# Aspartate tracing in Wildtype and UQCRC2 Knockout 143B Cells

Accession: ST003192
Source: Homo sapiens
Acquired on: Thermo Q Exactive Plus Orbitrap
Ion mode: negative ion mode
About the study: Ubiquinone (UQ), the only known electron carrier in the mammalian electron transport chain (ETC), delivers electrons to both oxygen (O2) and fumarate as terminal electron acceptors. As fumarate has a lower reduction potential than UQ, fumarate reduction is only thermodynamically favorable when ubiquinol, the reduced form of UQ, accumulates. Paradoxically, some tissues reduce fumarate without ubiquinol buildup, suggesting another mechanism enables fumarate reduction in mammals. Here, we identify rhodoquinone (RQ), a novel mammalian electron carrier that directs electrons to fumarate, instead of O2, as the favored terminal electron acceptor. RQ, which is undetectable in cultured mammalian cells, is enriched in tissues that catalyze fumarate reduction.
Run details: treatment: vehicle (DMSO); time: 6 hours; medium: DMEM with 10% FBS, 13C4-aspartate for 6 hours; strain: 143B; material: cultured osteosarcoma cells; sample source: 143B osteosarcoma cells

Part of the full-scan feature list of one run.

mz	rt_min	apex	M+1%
157.116	14.38	6.6e4	-
168.910	14.38	2.5e4	-
190.974	14.38	2.3e4	-
116.924	14.38	2.3e4	-
186.084	14.40	2.6e4	-
121.051	14.43	7.2e4	-
150.066	14.43	5.2e4	-
107.024	14.43	4.7e4	-
187.061	14.43	3.7e4	-
90.922	14.43	3.7e4	-
157.116	14.45	6.7e4	-
177.091	14.45	2.3e4	-
108.020	14.48	4.2e4	-
100.003	14.48	2.7e4	-
150.055	14.48	2.7e4	-
119.034	14.50	2.5e4	-
149.008	14.50	2.5e4	-
149.060	14.50	2.2e4	-
83.024	14.52	1.7e5	-
122.035	14.52	1.3e5	-
145.051	14.52	1.2e5	-
148.050	14.52	1.1e5	-
91.029	14.52	8.9e4	-
134.035	14.52	8.8e4	-
92.024	14.52	7.4e4	-
118.040	14.52	7.4e4	-
157.116	14.52	7.3e4	-
189.077	14.52	5.8e4	-
133.051	14.52	5.5e4	-
107.024	14.52	5.4e4	-
81.044	14.52	5.3e4	-
130.040	14.52	5.1e4	-
175.061	14.52	5.0e4	-
147.066	14.52	4.8e4	-
124.050	14.52	4.7e4	-
186.077	14.52	4.4e4	-
99.019	14.52	4.2e4	-
125.034	14.52	4.1e4	-
133.039	14.52	4.0e4	-
119.024	14.52	3.5e4	-
144.055	14.52	3.2e4	-
198.077	14.52	3.0e4	-
202.072	14.52	2.5e4	-
198.113	14.52	2.5e4	-
97.064	14.52	2.4e4	-
75.993	14.55	3.5e4	-
97.039	14.55	3.1e4	-
159.893	14.55	2.9e4	-
195.138	14.55	2.8e4	-
99.080	14.57	2.5e4	-
109.028	14.57	2.4e4	-
116.923	14.60	3.3e4	-
183.065	14.60	2.2e4	-
105.054	14.62	2.7e4	-
253.144	14.62	2.3e4	-
157.116	14.65	6.1e4	-
116.932	14.65	3.8e4	-
78.965	14.65	2.3e4	-
129.037	14.65	2.3e4	-
216.915	14.65	2.3e4	-
214.859	14.67	2.7e4	-
99.019	14.69	3.4e4	-
116.938	14.69	2.4e4	-
122.035	14.72	7.6e4	-
157.116	14.72	6.4e4	-
124.050	14.72	3.6e4	-
118.950	14.72	3.6e4	-
110.035	14.72	3.5e4	-
108.020	14.72	3.4e4	-
116.932	14.77	3.2e4	-
157.131	14.77	2.9e4	-
237.134	14.77	2.7e4	-
158.943	14.77	2.4e4	-
108.020	14.79	3.3e4	-
111.080	14.79	2.6e4	-
116.923	14.82	3.6e4	-
116.932	14.82	3.0e4	-
128.070	14.82	2.5e4	-
198.077	14.82	2.4e4	-
122.035	14.84	8.9e4	-
107.024	14.84	5.3e4	-
156.065	14.84	3.9e4	-
127.050	14.84	2.7e4	-
130.040	14.86	6.4e4	-
158.081	14.86	3.5e4	-
108.019	14.86	3.3e4	-
156.102	14.86	3.3e4	-
164.115	14.86	2.9e4	-
149.060	14.86	2.7e4	-
130.050	14.89	3.6e4	-
184.097	14.89	3.3e4	-
202.072	14.89	2.7e4	-
214.926	14.89	2.6e4	-
157.115	14.91	6.2e4	-
114.055	14.91	3.7e4	-
116.923	14.91	3.7e4	-
116.924	14.91	3.2e4	-
152.071	14.91	3.2e4	-
126.055	14.91	2.9e4	-
109.028	14.91	2.6e4	-
168.910	14.94	3.8e4	-
131.089	14.94	3.2e4	-
141.018	14.94	2.4e4	-
155.107	14.96	1.8e5	-
216.915	14.96	2.3e4	-
212.950	14.96	2.3e4	-
216.921	14.96	2.2e4	-
93.036	14.99	2.5e4	-
156.138	14.99	2.4e4	-
116.931	15.01	3.5e4	-
147.066	15.01	3.4e4	-
108.020	15.01	3.2e4	-
198.113	15.01	2.8e4	-
84.008	15.01	2.4e4	-
214.898	15.01	2.3e4	-
132.055	15.03	1.9e5	-
145.050	15.03	8.4e4	-
134.035	15.03	8.0e4	-
136.050	15.03	7.8e4	-
121.051	15.03	7.5e4	-
122.035	15.03	7.5e4	-
163.061	15.03	7.5e4	-
92.024	15.03	6.7e4	-
175.061	15.03	5.5e4	-
82.040	15.03	5.0e4	-
187.061	15.03	4.3e4	-
107.024	15.03	4.3e4	-
189.077	15.03	4.2e4	-
124.050	15.03	4.0e4	-
125.034	15.03	3.6e4	-
149.046	15.03	3.6e4	-
134.981	15.03	3.6e4	-
144.055	15.03	3.2e4	-
144.065	15.03	2.7e4	-
172.062	15.03	2.7e4	-
148.050	15.06	1.0e5	-
118.040	15.06	7.4e4	-
105.044	15.06	6.0e4	-
131.035	15.06	5.2e4	-
133.051	15.06	5.0e4	-
186.077	15.06	4.5e4	-
133.039	15.06	3.2e4	-
164.107	15.06	2.9e4	-
160.050	15.06	2.9e4	-
97.039	15.06	2.8e4	-
224.044	15.06	2.6e4	-
146.035	15.06	2.5e4	-
151.050	15.06	2.5e4	-
299.259	15.06	2.5e4	-
119.024	15.08	4.2e4	-
198.077	15.08	2.9e4	-
201.077	15.08	2.5e4	-
611.144	15.11	2.6e4	-
142.094	15.13	2.7e4	-
72.008	15.13	2.4e4	-
132.899	15.16	1.1e5	-
137.891	15.16	7.9e4	-
115.002	15.16	7.2e4	-
179.055	15.16	4.6e4	-
215.128	15.16	3.8e4	-
91.930	15.16	3.2e4	-
118.050	15.16	3.2e4	-
105.018	15.16	3.0e4	-
164.115	15.16	2.8e4	-
187.107	15.16	2.5e4	-
99.080	15.18	3.1e4	-
156.894	15.18	3.1e4	-
126.055	15.18	2.7e4	-
122.035	15.20	1.1e5	-
136.050	15.20	8.6e4	-
105.935	15.20	3.4e4	-
109.028	15.20	2.6e4	-
157.115	15.25	7.1e4	-
116.932	15.25	3.1e4	-
149.008	15.25	2.4e4	-
144.110	15.28	1.2e5	-
116.923	15.28	3.8e4	-
138.055	15.30	2.6e4	-
164.107	15.30	2.6e4	-
156.138	15.30	2.5e4	-
198.113	15.30	2.4e4	-
84.008	15.33	3.4e4	-
162.066	15.33	3.4e4	-
125.034	15.33	3.1e4	-
146.071	15.33	2.6e4	-
127.050	15.33	2.2e4	-
83.024	15.35	1.7e5	-
122.035	15.35	9.3e4	-
148.050	15.35	8.5e4	-
136.050	15.35	8.1e4	-
134.035	15.35	7.7e4	-
121.051	15.35	7.5e4	-
118.040	15.35	6.0e4	-
107.024	15.35	5.7e4	-
131.035	15.35	5.5e4	-
105.044	15.35	5.1e4	-
150.066	15.35	5.1e4	-
130.040	15.35	4.6e4	-
133.051	15.35	4.4e4	-
186.077	15.35	3.4e4	-
